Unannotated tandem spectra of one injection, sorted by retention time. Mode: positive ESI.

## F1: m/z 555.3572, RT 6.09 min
122.047 4
268.172 14
268.202 5
270.185 81
271.189 15
286.180 100
287.184 27
437.191 14

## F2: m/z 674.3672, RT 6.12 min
236.969 4
258.147 23
258.279 4
260.164 100
261.167 29
339.285 4
437.193 13

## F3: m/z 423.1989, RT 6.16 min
95.085 12
138.121 13
151.056 14
184.079 14
192.836 13
203.080 16
254.244 15
255.129 16
264.980 13
423.197 100

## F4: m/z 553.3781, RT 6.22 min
270.185 51
271.190 6
272.201 33
273.206 6
284.201 100
285.205 28
286.180 13
286.209 5
288.195 5

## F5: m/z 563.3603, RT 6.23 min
272.200 50
273.205 39
274.203 10
288.195 48
289.199 32
290.198 15
292.167 76
293.170 21
294.181 100
295.185 18

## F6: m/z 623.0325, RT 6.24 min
331.955 25
413.976 18
455.984 22
475.994 19
477.990 26
478.060 18
540.008 100
540.998 25
558.015 46
623.032 95

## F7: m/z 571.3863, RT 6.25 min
270.189 9
272.197 21
284.204 19
285.203 14
286.179 6
288.196 100
300.195 17
301.196 5

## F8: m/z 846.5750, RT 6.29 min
270.185 28
271.189 7
272.200 42
273.204 7
288.196 100
289.199 19
290.204 9
575.385 4

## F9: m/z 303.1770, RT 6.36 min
146.061 23
147.065 20
159.067 100
160.070 36
162.054 23
171.062 20
175.059 42
186.053 24
260.162 74
286.180 36

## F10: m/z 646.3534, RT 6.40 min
84.043 12
98.060 13
144.061 17
162.075 32
313.271 100
313.321 13
314.274 27
449.267 22
585.136 12
644.010 23

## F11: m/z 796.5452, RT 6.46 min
171.021 41
171.114 30
356.386 38
359.048 38
414.960 32
451.177 60
483.270 33
495.198 30
528.697 33
796.543 100

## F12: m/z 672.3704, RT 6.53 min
162.077 69
175.132 16
189.067 14
200.871 15
282.278 32
339.287 100
340.296 20
340.358 14
343.056 25
373.309 21

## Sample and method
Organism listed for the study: Homo sapiens
Mass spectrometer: maXis
Preparation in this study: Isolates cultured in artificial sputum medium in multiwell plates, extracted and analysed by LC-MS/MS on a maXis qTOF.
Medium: artificial sputum medium
Material: culture
Study: CF Strains ASM Media
Accession: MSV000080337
